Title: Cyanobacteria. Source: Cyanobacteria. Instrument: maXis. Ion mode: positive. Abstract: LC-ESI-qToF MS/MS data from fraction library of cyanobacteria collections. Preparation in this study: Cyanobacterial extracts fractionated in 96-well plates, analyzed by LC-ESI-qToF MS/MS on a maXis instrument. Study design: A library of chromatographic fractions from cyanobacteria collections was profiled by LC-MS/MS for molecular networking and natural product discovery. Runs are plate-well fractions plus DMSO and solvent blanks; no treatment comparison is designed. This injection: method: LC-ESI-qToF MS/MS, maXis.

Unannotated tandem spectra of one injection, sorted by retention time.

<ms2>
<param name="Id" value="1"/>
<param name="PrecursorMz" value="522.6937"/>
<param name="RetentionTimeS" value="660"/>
<MZ>91.0113 142.9388 144.9420 183.8408 184.8922 254.2938 270.3126 283.1766 296.2931 320.8654 330.8484 378.3816 386.2560 452.3904 455.3119 496.3347 503.3080 519.2646 519.3333 520.3295 520.5823 521.1797</MZ>
<i>10 100 8 10 15 10 29 10 9 23 9 9 9 10 44 9 11 8 10 12 53 9</i>
</ms2>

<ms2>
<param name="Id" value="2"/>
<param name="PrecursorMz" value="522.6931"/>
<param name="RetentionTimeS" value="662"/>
<MZ>142.9370 144.9319 171.0725 184.8869 190.7988 247.2176 253.8692 265.9652 270.3129 316.1553 320.8663 355.0993 358.7532 398.1368 407.9031 413.2290 455.3138 456.8477 493.5334 518.9831 519.5688 520.5857</MZ>
<i>100 21 25 18 18 20 22 20 74 18 46 19 19 22 22 20 73 22 19 22 26 60</i>
</ms2>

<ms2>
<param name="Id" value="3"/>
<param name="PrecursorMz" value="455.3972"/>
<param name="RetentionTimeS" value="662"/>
<MZ>175.0143 212.2122 217.1010 243.0432 268.1764 270.2756 275.1023 289.0974 289.9607 290.0929 316.1871 322.0555 330.1833 344.8150 385.1429 389.1754 397.4304 419.2451 420.7580 452.4836 453.3353 453.4865</MZ>
<i>17 17 18 20 17 23 18 17 20 18 19 20 19 19 21 18 18 23 19 91 23 100</i>
</ms2>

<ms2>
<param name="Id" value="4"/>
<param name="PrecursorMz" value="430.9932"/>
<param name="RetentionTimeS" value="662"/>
<MZ>92.9790 120.9864 149.0248 156.9460 158.9636 184.8967 196.9686 209.0876 226.9522 227.9518 245.9522 252.8747 261.1329 266.1664 294.9443 362.9373 375.1996 415.2579 416.2506 429.2838 429.3167 429.3852</MZ>
<i>7 8 17 8 16 19 9 9 100 8 7 8 8 8 21 13 14 10 9 10 33 14</i>
</ms2>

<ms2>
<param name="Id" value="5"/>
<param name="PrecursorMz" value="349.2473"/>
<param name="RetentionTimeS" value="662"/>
<MZ>129.9876 154.1469 160.1353 187.1118 226.9586 265.9585 291.2734 347.1600 347.2239</MZ>
<i>44 38 54 43 47 34 41 100 36</i>
</ms2>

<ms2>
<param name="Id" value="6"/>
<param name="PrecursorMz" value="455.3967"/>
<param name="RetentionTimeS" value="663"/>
<MZ>165.1237 184.8896 208.2166 227.2013 228.2252 247.2081 252.8809 289.1074 289.6895 315.1570 318.8690 320.8638 381.2982 386.7375 388.8455 391.6835 402.0409 413.2693 451.1601 452.4807 453.2361 453.4811</MZ>
<i>22 23 18 25 34 25 22 23 25 22 17 27 18 18 20 18 19 18 18 89 30 100</i>
</ms2>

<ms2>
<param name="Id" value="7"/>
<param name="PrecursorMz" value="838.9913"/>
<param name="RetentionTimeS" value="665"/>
<MZ>90.9753 158.9599 173.0821 203.1344 226.9500 292.2417 294.9416 337.1576 362.9824 375.3187 404.8222 430.9162 523.4297 566.8858 614.4326 634.8750 702.8624 770.5928 770.6807 772.4814 774.5245 837.4806</MZ>
<i>7 13 8 7 100 8 9 8 8 10 8 9 7 37 7 24 25 13 7 10 7 10</i>
</ms2>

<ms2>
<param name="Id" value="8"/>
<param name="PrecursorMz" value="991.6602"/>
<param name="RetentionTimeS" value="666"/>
<MZ>178.0651 203.1685 226.9541 242.9159 243.9354 294.9383 362.9201 397.2319 406.9551 482.5267 498.8964 523.5984 536.5950 634.4553 700.8345 722.5121 740.5782 743.7981 760.8199 850.2849 857.5762 926.5725</MZ>
<i>32 26 100 28 27 61 58 36 31 35 30 36 26 32 32 28 31 27 28 33 31 27</i>
</ms2>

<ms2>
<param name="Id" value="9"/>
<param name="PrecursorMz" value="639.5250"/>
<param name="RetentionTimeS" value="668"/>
<MZ>121.1024 133.0636 154.0752 158.9666 226.9479 232.9842 239.1627 243.1735 263.1205 265.9662 273.1291 283.2581 303.1762 321.1385 351.1956 363.9312 399.2055 430.8935 469.9177 569.3150 637.3948 637.4681</MZ>
<i>47 47 41 47 38 38 38 45 38 41 40 66 47 39 39 41 40 38 46 100 38 43</i>
</ms2>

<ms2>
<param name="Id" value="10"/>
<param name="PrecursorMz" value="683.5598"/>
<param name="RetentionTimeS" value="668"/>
<MZ>150.1269 158.9698 165.0165 184.1110 226.9515 228.9624 242.9284 247.2082 264.0930 311.2146 317.8700 332.2946 340.9501 362.9278 429.0883 527.2155 549.9471 613.3407 615.3560 635.3280 680.4939 681.4085</MZ>
<i>37 46 43 35 100 41 46 38 35 38 45 38 34 68 35 35 38 55 46 38 42 41</i>
</ms2>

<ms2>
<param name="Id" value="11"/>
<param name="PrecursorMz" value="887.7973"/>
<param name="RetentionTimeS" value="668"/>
<MZ>158.9601 159.1197 226.9516 300.8905 362.9276 420.8846 438.5099 440.9237 447.8951 455.3138 456.3179 546.3228 557.8142 605.3966 745.3132 748.4944 750.5519 755.5493 756.1240 770.8805 812.5760 816.5001</MZ>
<i>12 9 13 7 15 8 16 8 8 100 37 7 7 8 8 8 13 12 8 8 7 9</i>
</ms2>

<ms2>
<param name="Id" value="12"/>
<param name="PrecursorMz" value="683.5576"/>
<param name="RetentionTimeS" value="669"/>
<MZ>142.9330 197.9725 226.9513 227.9579 243.9436 265.9587 301.0320 321.8614 408.8642 409.2385 412.3114 462.8363 524.5690 537.3561 546.4577 548.5248 549.3354 550.4839 613.3338 651.9152 663.4306 680.3331</MZ>
<i>29 29 100 30 36 27 28 32 27 28 36 27 28 30 27 28 36 33 62 29 31 36</i>
</ms2>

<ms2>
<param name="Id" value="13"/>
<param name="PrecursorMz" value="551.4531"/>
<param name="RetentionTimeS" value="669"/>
<MZ>122.1002 156.0782 161.0380 170.0876 252.8779 282.3318 298.3212 455.3244 474.4576 479.3068 481.2662 482.2726 503.2329 508.5517 509.5484 511.2675 515.2954 520.5754 548.6833 548.8511 549.2801 549.5101</MZ>
<i>48 29 24 26 25 25 28 42 25 24 57 69 23 100 32 44 23 23 27 27 25 25</i>
</ms2>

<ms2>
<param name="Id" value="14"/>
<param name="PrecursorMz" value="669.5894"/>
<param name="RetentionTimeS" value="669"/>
<MZ>158.9666 162.1307 164.9194 226.9508 228.9533 272.1927 283.2691 362.9238 401.9354 430.9092 469.9196 486.2844 498.3324 499.9031 531.8778 557.4994 566.8862 569.4109 666.4490 666.9728 667.3982 667.4923</MZ>
<i>57 29 31 69 28 30 28 88 62 100 32 34 36 51 29 33 40 28 44 41 93 51</i>
</ms2>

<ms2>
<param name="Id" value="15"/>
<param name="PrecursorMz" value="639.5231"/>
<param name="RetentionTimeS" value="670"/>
<MZ>130.1555 155.2009 158.9616 164.9192 243.9527 265.9669 283.2639 310.9090 358.3950 364.9223 432.9131 435.2346 469.9259 502.9309 504.9453 559.2809 569.3121 569.4653 571.3207 606.4099 620.9903 637.3934</MZ>
<i>47 52 71 82 44 54 65 54 56 89 57 45 43 43 46 43 60 54 45 44 43 100</i>
</ms2>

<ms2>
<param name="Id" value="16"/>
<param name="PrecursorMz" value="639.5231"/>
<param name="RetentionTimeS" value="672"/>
<MZ>108.0788 122.0956 150.0930 150.1293 158.9653 226.9499 243.1180 272.9749 329.1542 334.9554 372.1040 421.2281 430.9828 470.9498 535.5872 553.2893 569.3112 570.3099 602.3513 608.3777 636.4830 637.6180</MZ>
<i>40 38 35 38 41 78 39 49 36 40 35 40 43 47 46 46 100 75 39 51 35 37</i>
</ms2>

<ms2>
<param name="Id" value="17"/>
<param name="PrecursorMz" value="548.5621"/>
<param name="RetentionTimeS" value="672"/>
<MZ>133.0822 135.0775 135.1191 138.1519 154.0236 243.0590 281.9433 294.3245 319.0671 327.1861 403.2435 430.9140 455.3123 470.2290 481.2617 482.2587 484.8777 509.9352 529.3199 545.4039 546.4520 546.5864</MZ>
<i>25 24 28 27 26 24 29 26 26 27 27 25 25 28 100 25 25 28 27 46 49 33</i>
</ms2>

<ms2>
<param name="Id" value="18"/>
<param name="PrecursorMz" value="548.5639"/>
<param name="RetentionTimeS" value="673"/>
<MZ>56.0294 111.0429 126.1157 129.0509 210.1173 243.1284 259.1095 272.1254 297.2654 379.7209 441.3119 443.3069 481.2603 482.2613 503.2508 504.2605 508.5410 544.8714 545.3632 545.4203 546.4031 546.4454</MZ>
<i>22 18 17 15 17 19 15 17 22 17 18 16 68 28 15 18 20 16 28 26 15 100</i>
</ms2>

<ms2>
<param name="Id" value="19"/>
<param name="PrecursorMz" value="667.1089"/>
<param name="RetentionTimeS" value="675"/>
<MZ>115.1136 142.9409 151.1167 158.9625 166.0875 226.9487 247.2033 283.2572 297.2893 311.2900 362.9330 405.9186 427.3036 430.9162 445.1226 445.3241 462.9030 466.2181 498.9153 598.3900 663.4276 664.4548</MZ>
<i>18 23 15 15 15 100 20 18 16 15 71 16 15 32 17 17 16 19 20 17 19 15</i>
</ms2>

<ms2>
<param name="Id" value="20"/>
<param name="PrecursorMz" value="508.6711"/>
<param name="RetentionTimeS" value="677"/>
<MZ>155.0732 184.8825 195.0979 254.2838 256.2605 256.3052 270.3233 270.9813 292.2883 309.0092 314.2393 363.8046 408.2034 438.2426 441.3012 442.2977 447.3130 470.3369 498.5668 506.3373 506.5580 506.8289</MZ>
<i>43 37 38 52 47 36 37 40 37 36 44 35 37 57 100 61 37 68 38 39 68 46</i>
</ms2>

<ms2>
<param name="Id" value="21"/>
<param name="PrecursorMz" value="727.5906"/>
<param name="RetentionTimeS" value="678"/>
<MZ>142.9376 164.9202 215.0850 217.1670 232.9034 242.1337 252.8741 252.9713 271.9385 315.1641 320.8719 398.2547 508.9319 524.8194 558.8571 596.4892 659.4961 682.5504 685.4407 686.4370 687.4435 725.4475</MZ>
<i>27 44 29 31 27 28 42 29 30 27 30 27 29 39 43 26 27 28 98 100 29 79</i>
</ms2>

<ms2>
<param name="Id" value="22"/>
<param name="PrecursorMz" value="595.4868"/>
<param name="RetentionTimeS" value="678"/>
<MZ>142.0599 142.9354 158.9634 164.9195 184.8864 210.9345 226.9546 294.9367 362.9276 388.8549 393.9146 441.2227 455.2724 456.4449 497.2769 497.3639 498.2815 524.8552 563.3771 574.3921 593.2958 593.3566</MZ>
<i>15 13 14 39 13 9 17 13 11 9 9 14 9 9 100 9 42 9 9 9 14 12</i>
</ms2>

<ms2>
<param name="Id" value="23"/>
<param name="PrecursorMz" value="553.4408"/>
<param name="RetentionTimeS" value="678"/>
<MZ>252.2756 265.9573 287.1371 294.0599 298.3434 441.2116 442.2164 467.8614 497.2798 498.2823 499.2870 508.5472 509.5542 538.3105 550.4474 550.4876 550.6262 550.7211 551.2302 551.3558 551.4335 551.8304</MZ>
<i>5 11 5 5 5 15 6 5 100 27 6 16 10 6 7 5 21 5 7 74 6 10</i>
</ms2>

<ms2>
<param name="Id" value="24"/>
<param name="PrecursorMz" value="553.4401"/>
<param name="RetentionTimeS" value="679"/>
<MZ>122.0964 142.9434 158.9666 260.2473 441.2176 442.2238 443.2484 497.2792 498.2825 499.2873 508.5457 509.5474 510.5421 538.2961 550.4785 550.6271 550.6783 551.2641 551.3574 551.5447 551.6355 551.8239</MZ>
<i>4 5 4 4 6 6 4 100 25 9 15 8 5 4 4 12 4 5 38 4 9 9</i>
</ms2>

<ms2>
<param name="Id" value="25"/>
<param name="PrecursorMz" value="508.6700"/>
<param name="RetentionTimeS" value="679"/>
<MZ>125.0611 186.0910 232.1330 238.2450 243.1191 254.2822 256.2616 268.2954 270.3166 272.1648 284.2948 304.9754 315.1498 362.8979 438.2315 441.2999 453.7945 469.3268 475.3017 492.5419 506.2961 506.5602</MZ>
<i>37 33 43 32 39 54 60 34 58 35 53 32 33 36 31 100 50 62 39 61 32 69</i>
</ms2>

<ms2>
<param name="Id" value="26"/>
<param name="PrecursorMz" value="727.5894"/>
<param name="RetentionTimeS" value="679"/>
<MZ>142.9386 201.0778 209.0486 231.1095 232.9049 315.0721 320.9622 399.2796 592.8162 640.5536 642.4636 645.5185 658.3720 660.7993 685.4373 686.4302 687.4474 724.8508 725.4048 725.4614 725.5233 725.7706</MZ>
<i>38 50 32 34 49 31 32 30 54 31 40 34 32 30 100 68 39 36 38 30 40 30</i>
</ms2>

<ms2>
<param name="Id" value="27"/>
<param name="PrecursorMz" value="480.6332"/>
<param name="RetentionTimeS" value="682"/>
<MZ>226.2446 226.9545 227.1704 243.9379 256.2974 276.9526 282.3296 289.1878 294.8012 327.0732 329.0698 369.1307 372.1411 373.0822 421.2188 440.5098 441.2934 441.3544 442.3060 477.4916 478.2672 478.3256</MZ>
<i>16 19 19 20 15 16 22 17 26 16 17 18 16 18 16 18 100 17 23 16 24 17</i>
</ms2>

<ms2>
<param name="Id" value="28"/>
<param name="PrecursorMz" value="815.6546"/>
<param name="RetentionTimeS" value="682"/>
<MZ>132.9867 133.9822 150.1282 226.9477 234.8974 265.9687 305.1082 330.1572 337.1390 369.2105 387.0267 420.2556 463.2383 469.3180 477.2134 490.3645 583.8355 610.9064 676.9177 748.5334 812.5366 813.5123</MZ>
<i>68 64 100 64 84 64 58 57 60 60 58 62 65 64 62 62 64 58 84 65 64 69</i>
</ms2>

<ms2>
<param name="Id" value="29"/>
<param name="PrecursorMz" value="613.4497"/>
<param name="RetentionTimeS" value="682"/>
<MZ>158.9655 201.0685 209.0405 226.9531 227.1614 237.1075 243.9363 265.9740 274.1089 275.1542 297.1530 298.1622 325.1831 328.2510 371.1783 441.2827 477.3438 569.4520 570.4631 611.3750 611.5704 613.4549</MZ>
<i>42 40 39 45 41 44 43 43 43 42 38 51 43 38 37 42 37 100 49 57 39 54</i>
</ms2>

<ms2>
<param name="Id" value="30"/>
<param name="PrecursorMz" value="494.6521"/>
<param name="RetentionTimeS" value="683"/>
<MZ>90.9762 158.9636 161.1530 212.2344 226.9517 229.0697 242.2526 242.2855 243.2717 270.3158 271.3264 276.1519 311.1821 339.1257 362.9285 455.1542 455.3138 457.9262 474.3099 491.2550 491.5020 492.2981</MZ>
<i>21 41 24 22 100 22 22 40 24 21 22 22 24 24 34 22 94 22 22 24 24 29</i>
</ms2>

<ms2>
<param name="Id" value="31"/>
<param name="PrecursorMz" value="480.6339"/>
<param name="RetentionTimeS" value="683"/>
<MZ>139.0665 149.0209 158.9630 160.0737 210.1149 226.9515 242.2871 243.9468 254.1441 256.2993 275.9700 347.1830 397.9456 441.2961 446.2959 449.2577 454.9335 456.1311 474.8084 477.4003 477.4842 478.2789</MZ>
<i>22 30 20 26 26 20 26 24 30 22 26 28 22 100 30 29 21 24 33 20 22 26</i>
</ms2>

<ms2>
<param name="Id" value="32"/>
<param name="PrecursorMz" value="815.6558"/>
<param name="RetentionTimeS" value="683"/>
<MZ>150.1282 158.9596 164.1423 164.9182 200.9754 208.1352 226.9487 249.1381 270.9784 362.9272 456.8368 467.3630 480.3001 494.5633 633.3839 637.7882 661.2561 747.4520 747.5653 780.0684 781.4528 811.5322</MZ>
<i>57 100 55 56 74 60 82 55 55 62 62 58 70 55 53 55 66 64 83 61 69 57</i>
</ms2>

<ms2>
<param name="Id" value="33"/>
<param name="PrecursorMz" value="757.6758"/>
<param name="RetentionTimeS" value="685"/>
<MZ>158.9604 208.0348 226.9518 312.2641 341.1293 352.7926 352.9832 378.2383 440.5097 446.8846 488.8703 521.2654 543.6240 640.9427 689.2738 693.4750 720.4182 753.5173 753.6156 754.5445 754.7365 755.4592</MZ>
<i>23 23 79 23 25 22 24 24 26 22 23 32 29 22 22 22 26 38 24 22 22 100</i>
</ms2>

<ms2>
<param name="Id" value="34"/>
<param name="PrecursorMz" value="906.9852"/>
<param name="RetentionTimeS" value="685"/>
<MZ>158.9644 226.2865 226.9504 258.1086 269.0591 285.1114 294.9369 300.9206 362.9324 430.9143 498.8983 566.8790 634.8802 635.8701 702.8630 770.8535 771.8485 838.8417 903.5679 904.5137 904.5767 904.5953</MZ>
<i>18 14 100 10 12 12 15 11 20 18 21 13 16 12 20 21 14 19 13 13 14 21</i>
</ms2>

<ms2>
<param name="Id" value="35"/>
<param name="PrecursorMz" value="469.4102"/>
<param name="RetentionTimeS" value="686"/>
<MZ>129.9901 158.9590 172.1142 183.0694 226.9554 260.0851 265.9596 274.2476 287.3335 337.0919 398.1843 401.9311 404.8981 405.1990 412.8246 413.2209 466.3103 466.5324 467.0983 467.2374 467.5392 467.8153</MZ>
<i>17 39 34 22 30 17 100 22 24 18 17 19 20 19 17 29 23 33 56 35 32 25</i>
</ms2>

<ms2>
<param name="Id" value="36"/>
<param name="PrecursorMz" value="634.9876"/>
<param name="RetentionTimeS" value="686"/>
<MZ>122.0964 158.9639 164.9212 189.0976 197.9743 221.1767 226.9534 243.1231 265.9658 362.9251 390.8571 396.2272 421.2234 430.9135 488.3228 498.8952 566.8895 569.3175 569.4691 593.2890 633.3792 633.4133</MZ>
<i>11 44 15 12 12 12 54 11 11 100 12 13 12 60 11 20 20 49 16 11 22 16</i>
</ms2>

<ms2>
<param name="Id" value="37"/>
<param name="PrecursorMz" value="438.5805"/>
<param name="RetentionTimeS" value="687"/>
<MZ>129.9865 137.1328 214.2507 215.2548 216.9329 235.1416 240.2769 243.9457 285.2997 315.0341 324.9035 352.1204 355.2337 367.1985 371.1713 373.1630 382.7913 419.2652 435.3841 436.2434 436.3092 436.7973</MZ>
<i>92 60 100 65 60 74 89 63 60 62 86 60 62 68 100 72 85 72 65 63 62 71</i>
</ms2>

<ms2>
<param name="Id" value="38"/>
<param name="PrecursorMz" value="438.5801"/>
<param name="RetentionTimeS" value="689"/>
<MZ>166.0878 186.2188 214.2535 226.9525 238.9552 242.2814 243.9391 260.7748 273.0521 289.1822 294.8897 298.9733 300.9840 304.9744 320.7555 337.3103 353.1249 371.1582 399.2124 401.7409 402.9422 425.3817</MZ>
<i>45 51 61 60 55 100 57 46 58 42 63 48 56 42 54 46 43 57 45 70 57 42</i>
</ms2>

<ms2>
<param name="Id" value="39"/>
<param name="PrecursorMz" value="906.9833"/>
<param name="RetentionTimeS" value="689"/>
<MZ>158.9632 208.0862 226.9505 227.9548 265.9680 362.9298 401.9494 469.0674 469.9294 494.5663 566.8900 576.2650 634.8646 635.8811 661.2968 702.8667 703.7876 770.8532 838.8599 903.5616 904.5559 904.6426</MZ>
<i>26 11 100 15 20 25 12 10 17 23 23 12 13 11 23 14 10 17 11 17 25 13</i>
</ms2>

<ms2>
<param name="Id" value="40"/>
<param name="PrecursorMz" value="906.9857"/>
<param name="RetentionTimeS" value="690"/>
<MZ>158.9621 226.9524 227.9836 265.9675 271.9288 294.9369 311.3152 362.9271 430.9155 466.5456 473.2454 494.5605 498.9004 566.9487 634.8720 635.8808 636.4398 661.3679 702.8632 770.8502 838.8516 904.5574</MZ>
<i>16 100 10 10 13 15 10 13 46 10 9 29 9 10 13 10 10 10 13 12 15 24</i>
</ms2>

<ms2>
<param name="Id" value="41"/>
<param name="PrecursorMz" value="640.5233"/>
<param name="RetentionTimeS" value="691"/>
<MZ>129.9885 139.0757 156.0809 158.9650 163.1062 183.0986 265.9583 283.2588 296.3232 369.0840 372.2981 430.9151 434.9517 498.9154 512.3134 569.3198 572.4688 629.4033 636.7795 637.4341 638.4273 638.6722</MZ>
<i>40 41 38 44 38 38 39 65 51 38 38 70 77 43 43 83 50 43 45 100 42 53</i>
</ms2>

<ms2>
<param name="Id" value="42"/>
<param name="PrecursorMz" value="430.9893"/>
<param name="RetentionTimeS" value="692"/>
<MZ>111.0410 125.0546 158.9639 165.0101 184.0449 184.8908 190.0945 224.7893 226.9510 227.9586 228.9553 261.1349 265.1696 308.3418 362.0840 362.9212 411.3697 415.2590 428.4077 429.1823 429.2462 429.3217</MZ>
<i>7 6 18 5 8 8 5 6 100 7 6 6 7 6 6 9 6 11 6 6 14 13</i>
</ms2>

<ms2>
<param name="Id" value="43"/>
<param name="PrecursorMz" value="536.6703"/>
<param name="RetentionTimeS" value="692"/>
<MZ>142.9382 200.1046 223.0593 226.9496 232.9769 265.9636 266.2886 284.2976 284.3456 285.2951 286.2917 336.7917 347.1790 372.1754 453.7922 458.9385 489.3073 494.5305 508.5688 520.5741 534.4169 534.5849</MZ>
<i>84 39 42 54 37 53 34 95 47 67 40 41 39 39 40 45 38 100 35 43 43 61</i>
</ms2>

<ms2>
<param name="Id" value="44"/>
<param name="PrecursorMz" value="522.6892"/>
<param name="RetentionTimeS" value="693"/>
<MZ>108.0794 122.0972 142.9364 184.8840 216.9296 242.2080 254.2810 266.2898 268.2923 270.3191 271.3201 282.3158 346.1044 358.9555 388.8572 408.8469 485.8010 490.2757 516.7047 519.2678 520.3467 520.5154</MZ>
<i>54 32 73 62 32 32 32 37 36 100 79 37 39 31 33 32 34 35 32 49 36 42</i>
</ms2>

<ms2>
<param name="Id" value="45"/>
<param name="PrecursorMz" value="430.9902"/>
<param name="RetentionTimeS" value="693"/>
<MZ>90.9741 133.0829 139.0757 149.0218 158.9650 167.0354 169.1274 175.8326 184.8880 216.0103 226.9516 295.1904 295.9395 296.9776 311.2996 362.9329 375.2100 389.1585 428.2396 428.7204 429.1697 429.3176</MZ>
<i>6 7 8 13 32 7 6 6 13 7 100 7 7 8 11 9 7 8 9 8 10 12</i>
</ms2>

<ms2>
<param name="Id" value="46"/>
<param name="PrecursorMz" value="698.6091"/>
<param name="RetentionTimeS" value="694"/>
<MZ>117.0948 158.9635 226.9513 265.9610 272.1978 292.9657 294.9443 311.2921 344.8692 355.0627 362.9306 430.9122 431.9151 531.7014 548.8876 566.8936 598.4347 619.3995 634.8749 683.5541 696.0052 696.4592</MZ>
<i>17 35 100 19 19 17 20 26 17 18 39 74 26 17 17 38 17 18 16 17 17 16</i>
</ms2>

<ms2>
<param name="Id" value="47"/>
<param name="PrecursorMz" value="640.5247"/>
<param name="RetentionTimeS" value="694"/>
<MZ>108.0856 157.0868 171.0633 173.1202 255.1152 258.1498 261.1219 283.2594 311.2940 315.1783 331.8835 359.1666 419.1584 437.8779 438.9486 482.0540 521.2693 550.9640 553.2923 560.4623 562.4802 570.3284</MZ>
<i>45 45 39 56 40 39 40 100 68 40 40 46 47 45 46 40 39 40 52 40 56 59</i>
</ms2>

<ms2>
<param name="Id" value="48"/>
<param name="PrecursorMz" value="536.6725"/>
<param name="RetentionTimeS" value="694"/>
<MZ>142.9400 200.9479 226.9551 264.1009 265.9606 265.9991 284.2909 285.2970 333.9560 336.9304 362.9323 401.9341 453.7763 467.1810 471.8043 492.5421 494.5301 495.5410 516.4777 533.3631 534.5638 534.8318</MZ>
<i>100 18 18 23 74 21 39 18 18 19 19 25 35 17 35 25 23 41 24 33 17 17</i>
</ms2>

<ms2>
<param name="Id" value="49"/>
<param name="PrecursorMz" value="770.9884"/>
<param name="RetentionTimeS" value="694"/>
<MZ>135.0063 158.9625 226.9493 227.9581 228.9528 265.2209 265.9611 294.9409 362.9223 364.9298 421.7690 425.8735 430.9085 498.9008 566.8845 634.8731 698.9925 702.8613 703.9025 767.5362 768.7979 769.4542</MZ>
<i>10 28 100 16 10 10 17 12 30 9 9 9 41 40 21 34 10 15 9 14 12 16</i>
</ms2>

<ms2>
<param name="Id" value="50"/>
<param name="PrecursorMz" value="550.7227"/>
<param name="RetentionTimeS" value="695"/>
<MZ>146.9292 215.0956 221.0870 226.9545 270.3131 282.3154 340.3579 419.7202 425.2414 432.4232 455.2590 465.2691 481.2617 482.2655 484.8226 484.9760 492.5421 508.5677 543.3719 548.3474 548.5882 549.1804</MZ>
<i>37 28 28 24 26 25 49 28 22 22 27 24 100 51 32 26 24 25 27 28 22 26</i>
</ms2>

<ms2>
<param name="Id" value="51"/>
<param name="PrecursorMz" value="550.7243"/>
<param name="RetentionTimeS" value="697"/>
<MZ>143.9058 173.0753 188.1047 197.9817 214.1219 224.2489 226.9626 275.1102 309.1484 311.9336 368.7962 396.8731 461.2515 464.5135 468.1702 481.2646 482.2635 503.2475 508.5523 519.8107 535.3124 548.3471</MZ>
<i>44 47 57 45 50 54 65 47 70 50 58 50 46 49 45 72 50 52 100 50 46 76</i>
</ms2>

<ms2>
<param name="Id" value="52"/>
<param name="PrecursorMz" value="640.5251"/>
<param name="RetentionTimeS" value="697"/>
<MZ>108.0852 121.9078 125.0719 129.0868 129.9881 172.1184 183.1734 199.1283 201.0761 224.1624 226.9492 270.9837 271.1475 317.1727 364.9315 436.4662 470.9470 552.6215 560.4558 574.1614 620.4181 637.4210</MZ>
<i>69 61 61 71 79 67 60 61 56 64 80 59 71 57 73 57 80 59 57 60 100 83</i>
</ms2>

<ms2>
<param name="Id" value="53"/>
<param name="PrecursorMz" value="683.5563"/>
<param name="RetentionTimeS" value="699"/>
<MZ>150.1289 158.9624 171.0655 197.9762 208.9534 226.9541 227.9559 242.8985 243.1777 254.2922 285.0028 288.1454 298.9243 325.0456 368.2959 378.9299 439.8235 556.5721 597.3289 613.3442 642.3264 681.4836</MZ>
<i>48 58 59 60 60 100 45 49 60 48 51 53 56 47 52 52 76 52 65 93 48 55</i>
</ms2>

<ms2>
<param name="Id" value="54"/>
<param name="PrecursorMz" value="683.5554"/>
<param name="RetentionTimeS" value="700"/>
<MZ>150.1265 158.9713 226.9548 243.1155 269.1788 269.9661 318.2759 329.2381 337.1887 345.2267 347.2149 459.9234 463.7762 480.8957 585.4592 598.4282 601.4350 614.3357 616.4763 663.4399 680.4583 681.4601</MZ>
<i>36 48 100 37 36 43 39 39 35 43 45 50 39 38 38 42 41 36 36 37 46 49</i>
</ms2>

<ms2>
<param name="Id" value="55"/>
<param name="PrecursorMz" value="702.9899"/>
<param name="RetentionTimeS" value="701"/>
<MZ>158.9622 187.0607 226.9511 265.9538 294.9395 362.9293 430.9146 431.9170 442.3088 498.8933 499.9033 566.8856 569.3373 634.4069 634.8708 634.9088 662.9985 698.9864 699.4946 700.0017 701.0004 701.3932</MZ>
<i>49 10 100 15 19 39 97 14 10 22 18 16 10 16 14 14 11 34 74 15 10 29</i>
</ms2>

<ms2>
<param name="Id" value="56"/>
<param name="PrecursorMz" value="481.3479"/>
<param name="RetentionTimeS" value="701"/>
<MZ>227.1992 238.2535 242.2845 254.1490 256.2614 256.2961 257.2768 258.2735 312.2801 339.1386 413.2561 441.2951 442.2987 462.4996 478.3033 478.4957 478.7856 479.2509 479.2932</MZ>
<i>18 21 22 20 19 16 21 23 21 20 24 100 21 22 19 22 20 13 20</i>
</ms2>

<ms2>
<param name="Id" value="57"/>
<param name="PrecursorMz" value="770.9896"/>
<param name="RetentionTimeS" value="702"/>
<MZ>136.1134 158.9639 209.1199 226.9519 227.9586 228.9541 301.7134 362.9294 430.9143 432.9332 485.2948 498.9000 566.8967 634.8658 634.8831 636.8706 684.4102 702.4340 703.5314 767.4477 767.5093 768.5563</MZ>
<i>17 37 15 100 14 16 15 25 58 16 13 80 37 17 15 15 18 21 13 17 16 14</i>
</ms2>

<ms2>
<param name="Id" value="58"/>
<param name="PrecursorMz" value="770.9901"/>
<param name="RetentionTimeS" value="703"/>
<MZ>158.9624 164.9226 226.9512 227.9497 232.9032 362.9247 363.9288 364.9298 382.2057 401.9510 430.9124 432.8779 451.3862 469.9258 498.9008 499.9048 566.8880 605.4039 631.8246 634.8723 702.8595 769.4631</MZ>
<i>37 9 100 10 12 34 11 11 11 10 54 10 10 13 37 10 28 11 10 26 23 10</i>
</ms2>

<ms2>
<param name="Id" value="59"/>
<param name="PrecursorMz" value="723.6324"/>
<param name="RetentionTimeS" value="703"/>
<MZ>103.0379 158.9620 209.0424 226.9474 228.9542 265.9598 269.9922 311.1491 334.2756 362.9257 364.9316 407.3263 432.9275 469.2728 495.2901 659.5657 685.4298 686.4345 688.9887 719.8397 720.5966 720.8217</MZ>
<i>32 47 34 49 36 32 32 30 32 31 31 39 37 40 100 43 72 33 35 41 34 31</i>
</ms2>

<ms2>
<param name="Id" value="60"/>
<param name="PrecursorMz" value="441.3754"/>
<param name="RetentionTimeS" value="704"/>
<MZ>155.0680 199.1707 226.9538 253.2147 275.1086 301.6830 306.9311 315.1106 315.1459 337.1397 364.9321 371.1503 407.2104 438.2379 438.3019 438.4144 438.5018 439.2062 439.2472 439.3123 439.4629 439.5060</MZ>
<i>6 5 6 6 7 5 6 6 6 7 5 6 7 15 6 6 100 7 10 6 6 42</i>
</ms2>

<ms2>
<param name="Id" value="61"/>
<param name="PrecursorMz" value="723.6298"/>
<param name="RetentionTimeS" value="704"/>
<MZ>109.1076 173.0782 175.1416 216.9270 226.9501 227.9591 265.9657 294.9426 300.9059 340.3386 346.1556 361.2543 467.3099 469.2656 495.2911 685.4338 686.4522 691.4517 721.0248 721.3898 721.4603 721.5144</MZ>
<i>30 34 32 47 63 32 40 36 31 42 37 42 32 49 86 100 42 31 32 30 36 34</i>
</ms2>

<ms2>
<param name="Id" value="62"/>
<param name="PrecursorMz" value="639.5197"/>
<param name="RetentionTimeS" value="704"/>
<MZ>122.0970 147.1126 158.9700 226.9525 283.2689 313.3012 406.9655 434.9591 442.3101 505.3733 510.5888 555.2635 558.5457 569.3139 571.3207 571.3718 574.5107 636.4054 637.3459 637.3883 637.4233 637.5098</MZ>
<i>38 36 53 38 37 45 38 37 36 39 38 41 45 94 48 50 64 43 51 100 54 37</i>
</ms2>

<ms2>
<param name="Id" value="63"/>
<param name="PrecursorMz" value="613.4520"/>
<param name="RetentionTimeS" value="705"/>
<MZ>135.0063 147.0658 263.2543 273.1173 282.3228 283.3225 309.1627 318.2975 367.1705 375.9265 484.5465 490.0829 514.4718 538.5911 583.3818 610.1872 610.4296 611.1973 611.3316 611.4236 611.6650 611.8892</MZ>
<i>57 68 54 61 54 54 56 66 55 56 54 60 55 55 55 71 68 84 100 76 98 56</i>
</ms2>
